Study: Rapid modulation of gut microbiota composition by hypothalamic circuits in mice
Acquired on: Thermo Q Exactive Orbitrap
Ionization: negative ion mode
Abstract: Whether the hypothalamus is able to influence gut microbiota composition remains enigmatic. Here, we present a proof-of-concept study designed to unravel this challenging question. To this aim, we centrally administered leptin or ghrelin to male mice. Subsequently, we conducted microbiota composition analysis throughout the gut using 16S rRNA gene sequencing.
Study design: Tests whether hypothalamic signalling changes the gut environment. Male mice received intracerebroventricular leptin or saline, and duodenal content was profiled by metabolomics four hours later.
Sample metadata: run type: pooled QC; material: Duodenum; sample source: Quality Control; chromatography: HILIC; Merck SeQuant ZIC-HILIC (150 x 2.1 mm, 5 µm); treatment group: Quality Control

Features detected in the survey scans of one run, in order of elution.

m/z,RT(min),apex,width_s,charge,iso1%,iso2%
137.0005,2.60,6.5e4,62,-,-,-
163.9094,2.60,5.5e4,36,-,-,-
310.9318,2.60,5.2e4,29,-,-,-
107.9950,2.60,4.7e4,16,-,-,-
389.2188,2.60,4.7e4,20,-,-,-
247.1185,2.60,4.0e4,29,-,-,-
281.0511,2.60,3.2e4,20,-,-,-
168.0314,2.60,3.2e4,33,-,-,-
245.9842,2.65,5.3e5,16,-,-,-
250.0681,2.65,4.2e5,10,-,-,-
193.0512,2.65,3.7e5,13,-,-,-
206.9973,2.65,2.3e5,13,-,-,-
246.9921,2.65,2.2e5,13,-,-,-
231.0627,2.65,2.1e5,13,-,-,-
202.0729,2.65,2.1e5,13,-,-,-
223.0651,2.65,2.0e5,16,-,-,-
301.1404,2.65,1.6e5,13,-,-,-
124.0780,2.65,1.6e5,10,-,-,-
139.0049,2.65,1.5e5,23,-,-,-
217.0357,2.65,1.5e5,16,-,-,-
352.1226,2.65,1.4e5,13,-,-,-
171.0715,2.65,1.3e5,13,-,-,-
647.3450,2.65,1.2e5,16,-,-,-
510.2892,2.65,1.1e5,13,-,-,-
390.1594,2.65,1.1e5,16,-,-,-
84.9436,2.65,1.1e5,16,-,-,-
126.0210,2.65,1.1e5,56,-,-,-
265.1476,2.65,9.8e4,16,-,-,-
259.0223,2.65,7.1e4,39,-,-,-
85.0048,2.65,6.3e4,98,-,-,-
255.0874,2.65,6.1e4,23,-,-,-
157.0518,2.65,6.0e4,16,-,-,-
136.0164,2.65,5.9e4,43,-,-,-
134.0373,2.65,5.8e4,33,-,-,-
203.0566,2.65,5.6e4,23,-,-,-
137.0467,2.65,5.6e4,13,-,-,-
312.9290,2.65,5.3e4,39,-,-,-
609.3660,2.65,5.3e4,20,-,-,-
165.0204,2.65,5.2e4,29,-,-,-
120.9026,2.65,4.3e4,36,-,-,-
128.9609,2.65,4.2e4,92,-,-,-
339.2004,2.65,4.1e4,43,-,-,-
136.9924,2.65,3.7e4,29,-,-,-
167.8376,2.65,3.6e4,20,-,-,-
171.0787,2.65,3.1e4,222,-,-,-
375.2755,2.65,2.8e4,39,-,-,-
179.0029,2.71,5.8e5,13,1,8,-
187.0258,2.71,9.2e4,20,-,-,-
431.1928,2.71,9.2e4,20,-,-,-
112.9912,2.71,7.6e4,92,-,-,-
169.8352,2.71,3.1e4,29,-,-,-
164.0132,2.76,5.4e5,16,-,-,-
261.0071,2.76,2.4e5,13,-,-,-
308.0987,2.76,2.2e5,13,1,13,-
293.0778,2.76,2.2e5,13,-,-,-
419.2288,2.76,2.1e5,16,-,-,-
191.0319,2.76,1.8e5,16,-,-,-
329.1909,2.76,1.4e5,13,-,-,-
188.0571,2.76,1.3e5,16,-,-,-
287.0076,2.76,1.3e5,13,-,-,-
500.2776,2.76,1.1e5,20,-,-,-
170.0268,2.76,8.8e4,13,-,-,-
133.0470,2.76,8.8e4,13,-,-,-
244.0465,2.76,8.3e4,13,-,-,-
492.2420,2.76,8.0e4,20,-,-,-
138.0572,2.76,7.5e4,16,-,-,-
168.9821,2.76,2.7e4,23,-,-,-
156.0676,2.76,2.7e4,16,-,-,-
190.0730,2.82,4.4e5,13,-,-,-
166.0101,2.82,1.4e5,13,-,-,-
507.2229,2.82,1.2e5,13,-,-,-
128.0315,2.82,1.1e5,13,-,-,-
429.1768,2.82,9.4e4,33,-,-,-
320.1174,2.82,7.2e4,23,-,-,-
129.0328,2.82,6.2e4,26,-,-,-
174.0418,2.82,5.4e4,13,-,-,-
699.4986,2.82,5.4e4,16,-,-,-
487.2369,2.82,4.9e4,13,-,-,-
344.0399,2.87,5.6e5,16,-,-,-
215.1041,2.87,4.2e5,13,-,-,-
443.1922,2.87,1.9e5,16,1,20,-
328.1878,2.87,1.8e5,13,-,-,-
401.1816,2.87,1.2e5,16,-,-,-
251.0595,2.87,9.2e4,13,-,-,-
154.0158,2.87,4.2e4,16,-,-,-
158.8477,2.87,2.9e4,16,-,-,-
66.0097,2.92,4.0e5,33,-,-,-
133.9930,2.92,2.4e5,13,-,-,-
278.1066,2.92,1.3e5,16,-,-,-
509.2753,2.92,1.2e5,26,-,-,-
183.0008,2.92,1.2e5,69,-,-,-
166.0476,2.92,9.9e4,10,-,-,-
348.0469,2.92,8.1e4,13,-,-,-
332.1178,2.92,3.3e4,23,-,-,-
128.9304,2.92,3.0e4,20,-,-,-
141.0318,2.92,2.4e4,16,-,-,-
103.0047,2.98,5.8e5,23,-,-,-
224.8039,2.98,2.8e5,13,-,-,-
303.0026,2.98,1.9e5,13,-,-,-
111.9764,2.98,1.5e5,13,-,-,-
